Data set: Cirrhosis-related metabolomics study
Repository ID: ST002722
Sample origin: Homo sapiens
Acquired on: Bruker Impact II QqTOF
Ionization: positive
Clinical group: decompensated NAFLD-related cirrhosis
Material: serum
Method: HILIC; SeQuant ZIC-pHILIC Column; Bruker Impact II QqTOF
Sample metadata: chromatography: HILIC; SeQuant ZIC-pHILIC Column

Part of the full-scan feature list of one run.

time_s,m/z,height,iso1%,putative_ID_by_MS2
115,653.464,2.3e4,79,
115,558.404,2.2e4,64,
115,609.438,2.2e4,67,
115,660.472,2.2e4,59,
115,595.423,2.1e4,65,
115,551.396,2.1e4,55,
115,520.349,2.0e4,35,
115,697.490,1.9e4,80,
115,529.383,1.9e4,57,
115,548.380,1.6e4,40,
115,638.458,1.6e4,69,
115,507.370,1.5e4,49,
115,522.375,1.4e4,64,
115,616.444,1.4e4,64,
115,711.505,1.4e4,71,
115,566.403,1.4e4,65,
115,682.987,1.4e4,-,
115,500.362,1.3e4,52,
115,689.491,1.3e4,65,
115,755.531,1.3e4,80,
115,515.369,9.7e3,50,
115,478.349,9.6e3,59,
115,594.432,9.2e3,73,
115,667.478,8.6e3,79,
115,718.513,8.3e3,69,
115,456.335,7.1e3,-,
115,740.523,7.1e3,83,
115,338.343,6.2e3,-,
115,449.328,5.2e3,-,
115,534.372,5.1e3,-,
115,696.498,5.1e3,-,
115,317.270,4.6e3,-,
115,820.590,4.2e3,-,
115,769.537,3.9e3,-,
115,281.248,3.7e3,-,
115,434.322,3.5e3,-,
115,747.528,3.2e3,79,
115,427.314,3.1e3,-,
115,503.322,3.0e3,-,
118,646.457,2.5e4,61,
118,690.484,2.3e4,52,
118,675.478,2.2e4,70,
118,617.436,2.2e4,55,
118,668.471,1.9e4,73,
118,748.526,1.9e4,60,
118,544.389,1.9e4,42,
118,661.463,1.9e4,54,
118,719.502,1.9e4,70,
118,632.446,1.8e4,40,
118,734.513,1.8e4,55,
118,588.417,1.7e4,50,
118,639.449,1.7e4,76,
118,712.496,1.7e4,71,
118,726.510,1.6e4,80,
118,683.477,1.5e4,58,
118,741.517,1.5e4,78,
118,792.552,1.4e4,62,
118,610.431,1.4e4,53,
118,733.517,1.4e4,71,
118,770.538,1.2e4,78,
118,654.459,1.2e4,53,
118,603.423,1.2e4,44,
118,777.545,1.2e4,75,
118,806.570,1.1e4,51,
118,581.412,1.0e4,50,
118,762.537,1.0e4,59,
118,799.557,1.0e4,81,
118,537.383,9.4e3,-,
118,850.598,9.3e3,-,
118,821.569,9.1e3,67,
118,493.355,7.5e3,48,
118,784.550,7.4e3,76,
118,471.341,6.8e3,60,
118,486.352,6.8e3,39,
118,506.334,6.0e3,-,
118,828.578,6.0e3,87,
118,508.364,5.7e3,-,
118,924.640,5.3e3,-,
118,938.656,4.9e3,-,
118,851.094,4.7e3,-,
118,952.666,4.6e3,-,
118,835.585,4.4e3,69,
118,791.555,4.4e3,73,
118,996.699,4.1e3,50,
118,553.728,3.8e3,73,
118,857.600,3.7e3,94,
118,982.685,3.6e3,-,
118,813.570,3.5e3,103,
118,549.054,3.5e3,-,
118,607.095,3.1e3,93,
118,530.875,3.1e3,-,
118,573.074,3.1e3,-,
118,592.418,2.9e3,-,
121,705.491,1.4e4,60,
121,763.531,1.4e4,64,
121,492.317,1.2e4,-,
121,836.584,1.2e4,-,
121,727.505,1.2e4,59,
121,785.544,1.1e4,82,
121,822.569,1.0e4,36,
121,807.560,9.8e3,72,
121,814.566,9.1e3,81,
121,880.610,8.1e3,40,
121,894.625,7.1e3,66,
121,843.585,7.0e3,76,
121,750.018,6.9e3,125,
121,865.600,6.7e3,78,
121,501.353,6.0e3,-,
121,837.079,5.8e3,-,
121,631.778,4.9e3,80,
121,872.605,4.7e3,94,
121,887.610,4.4e3,77,
121,617.101,4.2e3,63,
121,597.753,4.2e3,97,
121,823.066,4.1e3,89,
121,568.401,4.1e3,84,
121,593.082,4.1e3,112,
121,457.324,4.1e3,-,
121,583.079,4.0e3,93,
121,479.340,3.9e3,-,
121,563.730,3.8e3,89,
121,573.736,3.8e3,79,
121,879.611,3.7e3,85,
121,384.297,3.6e3,-,
121,588.084,3.5e3,-,
121,618.931,3.4e3,95,
121,901.623,3.3e3,-,
121,895.120,3.3e3,141,
121,916.630,3.3e3,96,
121,923.638,3.3e3,-,
121,641.118,3.1e3,110,
121,621.771,3.1e3,98,
121,655.794,3.1e3,-,
121,662.956,3.0e3,-,
121,529.708,2.8e3,-,
121,954.655,2.7e3,-,
121,544.718,2.5e3,-,
124,648.450,9.3e3,35,
124,604.424,9.0e3,33,
124,692.479,8.4e3,51,
124,560.398,8.1e3,-,
124,464.286,8.1e3,-,
124,516.370,8.1e3,-,
124,472.345,6.5e3,-,
124,736.507,5.9e3,58,
124,567.394,5.3e3,-,
124,612.428,4.9e3,68,
124,627.438,4.7e3,74,
124,665.799,4.5e3,88,
124,578.403,4.5e3,84,
124,675.803,4.3e3,79,
124,428.319,4.2e3,-,
124,881.106,4.0e3,80,
124,636.446,3.9e3,99,
124,852.086,3.9e3,115,
124,646.785,3.9e3,104,
124,838.572,3.8e3,-,
124,707.495,3.7e3,-,
124,603.088,3.7e3,-,
124,685.145,3.6e3,128,
124,559.060,3.3e3,-,
124,651.121,3.3e3,115,
124,795.555,2.9e3,-,
124,765.534,2.9e3,-,
124,736.005,2.8e3,-,
124,757.859,2.8e3,88,
124,910.126,2.8e3,138,
124,709.496,2.7e3,143,
124,753.191,2.7e3,115,
124,588.745,2.6e3,-,
124,689.816,2.6e3,112,
127,546.385,1.1e4,-,
127,502.358,1.1e4,-,C23H52NO10+
127,590.411,8.6e3,38,C27H60NO12+
127,634.436,8.1e3,36,
127,414.307,7.4e3,-,
127,581.240,6.1e3,56,
127,478.303,5.6e3,-,
127,858.591,5.6e3,77,
127,656.457,5.5e3,60,
127,780.535,5.0e3,47,
127,714.494,4.8e3,67,
127,830.571,4.5e3,70,
127,370.281,4.2e3,-,
127,719.831,4.2e3,69,
127,436.255,4.1e3,-,
127,450.271,4.1e3,-,
127,766.528,4.0e3,-,
127,787.545,3.9e3,-,
127,671.133,3.9e3,117,
127,699.818,3.7e3,88,
127,538.372,3.7e3,-,
127,729.171,3.6e3,138,
127,617.764,3.6e3,74,
127,494.346,3.4e3,-,
127,680.807,3.4e3,88,
127,751.526,3.4e3,-,
127,704.826,3.3e3,103,
127,845.583,3.2e3,-,
127,733.846,3.2e3,93,
